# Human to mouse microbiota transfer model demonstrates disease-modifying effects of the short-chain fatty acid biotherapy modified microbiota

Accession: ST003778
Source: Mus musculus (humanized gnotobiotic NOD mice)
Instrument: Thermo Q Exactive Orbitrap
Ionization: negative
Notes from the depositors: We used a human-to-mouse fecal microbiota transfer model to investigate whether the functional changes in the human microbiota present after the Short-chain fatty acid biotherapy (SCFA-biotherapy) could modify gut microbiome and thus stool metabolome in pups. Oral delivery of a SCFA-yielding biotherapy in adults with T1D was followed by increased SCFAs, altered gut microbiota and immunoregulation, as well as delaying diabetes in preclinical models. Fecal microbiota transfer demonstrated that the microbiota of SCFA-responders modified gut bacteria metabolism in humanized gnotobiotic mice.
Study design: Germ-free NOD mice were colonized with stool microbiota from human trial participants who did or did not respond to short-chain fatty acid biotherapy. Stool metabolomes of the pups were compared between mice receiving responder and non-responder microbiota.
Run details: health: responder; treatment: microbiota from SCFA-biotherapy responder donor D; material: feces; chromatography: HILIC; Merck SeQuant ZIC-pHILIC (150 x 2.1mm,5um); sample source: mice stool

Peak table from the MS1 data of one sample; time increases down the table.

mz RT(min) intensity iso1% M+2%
460.121 9.85 6.5e5 - -
261.061 9.85 5.2e5 - -
181.017 9.85 5.0e5 - -
197.118 9.85 4.4e5 - -
305.036 9.85 3.5e5 - -
217.028 9.85 3.4e5 - -
327.044 9.86 7.1e5 - -
412.124 9.86 3.7e5 - -
164.086 9.86 3.6e5 - -
196.992 9.86 3.3e5 - -
141.067 9.86 3.3e5 - -
265.044 9.88 1.6e6 - -
220.082 9.88 1.5e6 - -
306.057 9.88 1.3e6 - -
214.045 9.88 1.2e6 - -
568.138 9.88 1.2e6 - -
210.991 9.88 7.3e5 - -
261.134 9.88 6.5e5 - -
301.035 9.88 4.0e5 - -
334.114 9.88 4.0e5 - -
196.000 9.88 3.9e5 - -
156.077 9.88 3.8e5 - -
281.035 9.88 3.7e5 - -
216.034 9.88 3.6e5 - -
147.045 9.89 9.1e5 - -
282.028 9.89 7.0e5 - -
349.113 9.89 5.8e5 - -
493.098 9.89 4.8e5 - -
169.062 9.89 4.2e5 - -
249.007 9.89 4.1e5 - -
408.138 9.89 3.7e5 - -
163.025 9.89 3.6e5 - -
397.125 9.89 3.3e5 - -
251.103 9.91 6.8e5 - -
137.024 9.91 3.7e5 - -
246.045 9.91 3.6e5 - -
361.113 9.92 2.7e6 - -
174.099 9.92 2.5e6 - -
147.030 9.92 1.1e6 - -
303.157 9.92 9.9e5 - -
304.102 9.92 8.0e5 - -
247.028 9.92 4.7e5 - -
258.109 9.92 3.4e5 - -
248.056 9.92 3.3e5 - -
165.022 9.94 2.8e6 - -
327.072 9.94 1.2e6 - -
237.124 9.94 3.5e5 - -
305.160 9.95 5.8e5 - -
301.104 9.95 4.0e5 - -
114.019 9.95 3.9e5 - -
399.142 9.95 3.8e5 - -
167.035 9.97 2.0e6 - -
123.045 9.97 1.3e6 - -
259.118 9.97 1.2e6 - -
275.102 9.97 7.3e5 - -
194.046 9.97 5.9e5 - -
284.054 9.97 5.7e5 - -
355.198 9.97 4.6e5 - -
240.053 9.97 3.6e5 - -
240.087 9.98 2.5e6 - -
530.127 9.98 1.3e6 - -
184.072 9.98 1.2e6 - -
215.103 9.98 5.6e5 - -
451.192 9.98 4.8e5 - -
379.151 9.98 4.3e5 - -
274.105 9.98 3.8e5 - -
111.045 9.98 3.7e5 - -
129.019 10.00 7.4e5 - -
270.061 10.00 6.8e5 - -
327.117 10.00 5.9e5 - -
263.023 10.00 4.9e5 - -
167.046 10.00 4.5e5 - -
325.140 10.00 3.6e5 - -
122.066 10.01 1.3e6 - -
146.046 10.01 8.5e5 - -
273.081 10.01 5.2e5 - -
231.135 10.01 4.8e5 - -
569.112 10.01 3.9e5 - -
171.030 10.01 3.9e5 - -
387.135 10.01 3.3e5 - -
201.113 10.03 3.3e6 - -
193.050 10.03 1.9e6 29 -
198.077 10.03 1.8e6 - -
412.054 10.03 5.2e5 - -
531.131 10.03 4.5e5 - -
357.087 10.03 4.4e5 - -
148.061 10.03 3.3e5 - -
248.113 10.04 9.8e5 - -
659.331 10.04 4.5e5 - -
223.039 10.04 4.3e5 - -
204.981 10.04 4.3e5 - -
362.117 10.04 4.0e5 - -
202.104 10.04 3.5e5 - -
323.077 10.06 1.7e6 - -
228.978 10.06 1.4e6 - -
431.119 10.06 1.3e6 - -
101.024 10.06 1.1e6 - -
307.103 10.06 4.2e5 - -
455.095 10.06 3.2e5 - -
174.041 10.07 1.9e6 - -
173.082 10.07 1.6e6 - -
122.025 10.07 3.9e5 - -
272.077 10.09 3.3e6 - -
244.082 10.09 2.9e6 - -
100.053 10.09 7.0e5 - -
399.187 10.09 4.9e5 - -
390.131 10.09 4.5e5 - -
294.098 10.09 4.1e5 - -
269.114 10.09 3.7e5 - -
113.035 10.09 3.7e5 - -
335.125 10.09 3.5e5 - -
163.025 10.09 3.2e5 - -
410.075 10.10 1.4e6 - -
206.976 10.10 7.1e5 - -
207.013 10.10 4.8e5 - -
357.250 10.10 3.5e5 - -
135.045 10.10 3.2e5 - -
495.118 10.12 1.6e6 - -
333.080 10.12 9.1e5 - -
222.099 10.12 6.4e5 - -
343.115 10.12 4.9e5 - -
365.152 10.12 4.2e5 - -
243.051 10.12 3.3e5 - -
162.056 10.12 3.2e5 - -
275.077 10.13 8.6e5 - -
284.077 10.13 7.1e5 - -
339.117 10.13 6.0e5 - -
347.124 10.13 5.3e5 - -
171.041 10.13 4.6e5 - -
87.008 10.13 4.4e5 - -
279.096 10.13 4.2e5 - -
209.093 10.13 4.0e5 - -
370.113 10.13 3.5e5 - -
535.155 10.13 3.4e5 - -
173.540 10.15 1.3e6 - -
149.072 10.15 1.2e6 - -
408.175 10.15 5.3e5 - -
384.579 10.15 3.3e5 - -
157.013 10.16 2.6e6 - -
257.114 10.16 6.5e5 - -
460.193 10.16 5.8e5 - -
219.013 10.16 3.5e5 - -
341.087 10.16 3.2e5 - -
158.046 10.18 1.5e6 - -
201.051 10.18 1.4e6 - -
141.019 10.18 8.7e5 - -
378.130 10.18 8.6e5 - -
280.084 10.18 7.3e5 - -
87.008 10.18 5.0e5 - -
394.134 10.18 4.6e5 - -
136.028 10.18 4.3e5 - -
122.061 10.18 4.0e5 - -
496.121 10.19 5.4e5 - -
465.150 10.19 4.4e5 - -
239.103 10.19 3.8e5 - -
397.160 10.19 3.5e5 - -
202.108 10.21 1.3e6 - -
112.051 10.21 8.0e5 - -
431.177 10.21 4.7e5 - -
360.092 10.21 4.6e5 - -
197.005 10.21 3.9e5 - -
223.082 10.21 3.8e5 - -
225.077 10.21 3.7e5 - -
100.040 10.21 3.7e5 - -
116.035 10.21 3.5e5 - -
538.127 10.21 3.3e5 - -
232.054 10.21 3.3e5 - -
228.099 10.22 2.6e6 - -
292.104 10.22 9.7e5 - -
270.073 10.22 8.0e5 - -
305.116 10.22 7.0e5 - -
292.082 10.22 6.3e5 - -
348.088 10.22 4.8e5 - -
540.142 10.22 4.8e5 - -
310.065 10.22 3.6e5 - -
447.160 10.22 3.5e5 - -
273.038 10.24 1.7e6 - -
224.092 10.24 1.2e6 - -
147.066 10.24 1.0e6 - -
290.124 10.24 5.4e5 - -
286.105 10.24 4.7e5 - -
196.072 10.25 2.7e6 - -
202.040 10.25 1.9e6 - -
181.050 10.25 1.7e6 - -
438.161 10.25 1.0e6 - -
135.066 10.25 6.0e5 - -
281.066 10.25 5.4e5 - -
266.066 10.25 4.5e5 - -
235.082 10.27 2.4e6 - -
220.072 10.27 1.8e6 - -
539.139 10.27 1.7e6 - -
385.092 10.27 1.0e6 - -
429.161 10.27 8.3e5 - -
288.055 10.27 6.6e5 - -
149.081 10.27 5.4e5 - -
273.097 10.27 4.6e5 - -
495.179 10.27 4.2e5 - -
326.124 10.27 4.1e5 - -
259.094 10.27 3.5e5 - -
157.050 10.28 1.4e6 - -
154.014 10.28 1.2e6 - -
248.065 10.28 1.1e6 - -
260.086 10.28 4.8e5 - -
421.129 10.28 3.8e5 - -
563.139 10.30 2.0e6 - -
282.121 10.30 1.6e6 - -
159.066 10.30 6.6e5 - -
475.156 10.30 5.5e5 - -
87.008 10.30 5.2e5 - -
213.041 10.30 4.2e5 - -
375.105 10.30 3.7e5 - -
201.040 10.31 2.1e6 - -
172.025 10.31 2.1e6 - -
151.040 10.31 1.7e6 - -
450.171 10.31 5.8e5 - -
452.140 10.31 5.5e5 - -
379.126 10.31 4.8e5 - -
243.098 10.31 3.9e5 - -
267.098 10.31 3.5e5 - -
307.084 10.33 1.1e6 - -
176.046 10.33 9.0e5 - -
326.109 10.33 5.8e5 - -
267.018 10.33 4.8e5 - -
347.145 10.33 3.6e5 - -
239.067 10.34 1.8e6 - -
195.066 10.34 1.4e6 - -
414.140 10.34 7.7e5 - -
384.076 10.34 7.0e5 - -
158.064 10.34 7.0e5 - -
564.142 10.34 5.7e5 - -
231.124 10.34 5.7e5 - -
375.085 10.34 5.2e5 - -
431.082 10.34 4.7e5 - -
155.082 10.34 4.4e5 - -
96.969 10.34 4.0e5 - -
323.125 10.34 3.8e5 - -
233.010 10.34 3.6e5 - -
570.134 10.36 1.6e6 32 -
307.130 10.36 1.2e6 - -
246.087 10.36 9.6e5 - -
306.098 10.36 8.9e5 - -
210.088 10.36 6.9e5 - -
251.022 10.36 4.7e5 - -
357.143 10.36 4.6e5 - -
346.114 10.36 4.3e5 - -
385.172 10.36 3.8e5 - -
261.044 10.36 3.2e5 - -
317.136 10.38 2.9e6 - -
181.037 10.38 2.3e6 - -
159.030 10.38 2.3e6 - -
153.039 10.38 9.0e5 - -
294.084 10.38 4.8e5 - -
293.087 10.38 4.8e5 - -
345.129 10.38 4.6e5 - -
213.007 10.38 4.3e5 - -
285.109 10.39 3.3e6 - -
256.093 10.39 2.2e6 - -
162.049 10.39 1.2e6 - -
417.151 10.39 1.1e6 - -
87.008 10.39 5.7e5 - -
230.114 10.39 5.5e5 - -
155.046 10.39 5.0e5 - -
532.181 10.39 5.0e5 - -
282.097 10.39 4.4e5 - -
161.052 10.39 4.0e5 - -
451.144 10.39 3.8e5 - -
127.040 10.41 1.5e6 - -
488.188 10.41 6.0e5 - -
390.166 10.41 5.6e5 - -
294.099 10.41 4.5e5 - -
384.115 10.41 3.6e5 - -
327.116 10.41 3.5e5 - -
344.147 10.41 3.5e5 - -
249.098 10.41 3.4e5 - -
332.096 10.41 3.3e5 - -
297.109 10.42 2.1e6 18 -
263.077 10.42 8.8e5 - -
258.076 10.42 6.0e5 - -
318.138 10.42 5.4e5 - -
289.165 10.42 4.7e5 - -
253.131 10.42 4.5e5 - -
393.151 10.42 3.7e5 - -
147.045 10.42 3.2e5 - -
259.082 10.44 3.3e6 - -
143.035 10.44 3.2e6 - -
320.077 10.44 1.9e6 - -
245.030 10.44 1.7e6 - -
271.082 10.44 1.6e6 - -
134.049 10.44 8.9e5 - -
284.044 10.44 7.0e5 - -
321.109 10.44 5.9e5 - -
334.114 10.44 5.1e5 - -
323.118 10.44 3.7e5 - -
364.124 10.45 1.2e6 - -
230.067 10.45 1.1e6 - -
396.129 10.45 7.0e5 - -
265.093 10.45 6.1e5 - -
302.088 10.45 5.1e5 - -
308.080 10.47 1.0e6 - -
327.094 10.47 7.1e5 - -
265.068 10.47 7.0e5 - -
269.080 10.47 3.7e5 - -
191.012 10.48 1.1e6 - -
321.080 10.48 8.3e5 - -
341.182 10.48 8.2e5 - -
213.077 10.48 3.8e5 - -
227.003 10.50 2.3e6 - -
131.090 10.50 1.9e6 - -
155.035 10.50 8.2e5 - -
287.103 10.50 8.1e5 - -
159.535 10.50 8.1e5 - -
444.185 10.50 6.2e5 - -
276.108 10.50 5.5e5 - -
85.029 10.50 4.6e5 - -
456.178 10.50 4.1e5 - -
394.135 10.50 3.9e5 - -
175.024 10.50 3.6e5 - -
152.036 10.51 1.5e6 - -
255.098 10.51 1.1e6 - -
363.140 10.51 7.0e5 - -
87.008 10.51 6.9e5 - -
186.041 10.51 6.9e5 - -
310.093 10.51 5.3e5 - -
307.049 10.51 4.7e5 - -
473.178 10.51 4.6e5 - -
288.085 10.51 4.0e5 - -
140.035 10.51 3.6e5 - -
342.131 10.53 1.1e6 - -
250.093 10.53 4.7e5 - -
333.129 10.53 4.2e5 - -
548.159 10.53 4.1e5 - -
239.104 10.53 3.9e5 - -
198.077 10.53 3.7e5 - -
326.108 10.53 3.5e5 - -
202.046 10.54 2.7e6 - -
283.094 10.54 2.1e6 - -
311.124 10.54 1.1e6 - -
313.116 10.54 1.0e6 - -
428.086 10.54 9.4e5 - -
277.038 10.54 9.3e5 - -
229.108 10.54 7.4e5 - -
191.020 10.54 6.8e5 - -
378.130 10.54 6.2e5 - -
445.113 10.54 6.1e5 - -
150.056 10.54 5.2e5 - -
376.114 10.54 5.0e5 - -
408.133 10.54 4.0e5 - -
204.051 10.56 3.1e6 - -
184.061 10.56 3.1e6 15 -
252.099 10.56 2.8e6 15 -
427.132 10.56 1.8e6 - -
396.188 10.56 1.6e6 - -
345.080 10.56 1.5e6 - -
123.902 10.56 1.1e6 - -
387.140 10.56 9.9e5 - -
284.125 10.56 7.7e5 - -
329.134 10.56 5.9e5 - -
340.101 10.56 4.5e5 - -
254.114 10.56 4.2e5 - -
231.086 10.56 4.0e5 - -
140.071 10.56 3.5e5 - -
114.019 10.57 2.1e6 - -
213.024 10.57 1.8e6 - -
185.056 10.57 1.7e6 - -
264.046 10.57 9.8e5 - -
429.114 10.57 8.8e5 - -
173.045 10.57 8.8e5 - -
117.019 10.57 7.9e5 - -
260.113 10.57 6.6e5 - -
388.124 10.57 6.1e5 - -
180.044 10.57 5.3e5 - -
245.077 10.57 5.1e5 - -
213.032 10.57 4.9e5 - -
99.045 10.57 4.7e5 - -
326.088 10.57 4.1e5 - -
285.061 10.57 3.9e5 - -
777.265 10.59 2.0e6 - -
455.177 10.59 1.4e6 - -
286.054 10.59 1.3e6 - -
268.044 10.59 1.1e6 - -
181.572 10.59 1.0e6 - -
248.017 10.59 9.2e5 - -
103.040 10.59 7.9e5 - -
355.081 10.59 7.7e5 - -
141.055 10.59 6.8e5 - -
490.155 10.59 6.2e5 - -
180.052 10.59 5.9e5 - -
218.111 10.59 5.5e5 - -
233.010 10.59 5.3e5 - -
278.077 10.59 3.6e5 - -
202.036 10.60 3.3e6 - -
526.177 10.60 2.4e6 31 -
407.130 10.60 2.2e6 - -
537.124 10.60 1.7e6 - -
361.113 10.60 1.3e6 - -
243.017 10.60 9.3e5 - -
237.090 10.60 8.0e5 - -
87.009 10.60 7.9e5 - -
278.124 10.60 4.6e5 - -
121.040 10.60 4.4e5 - -
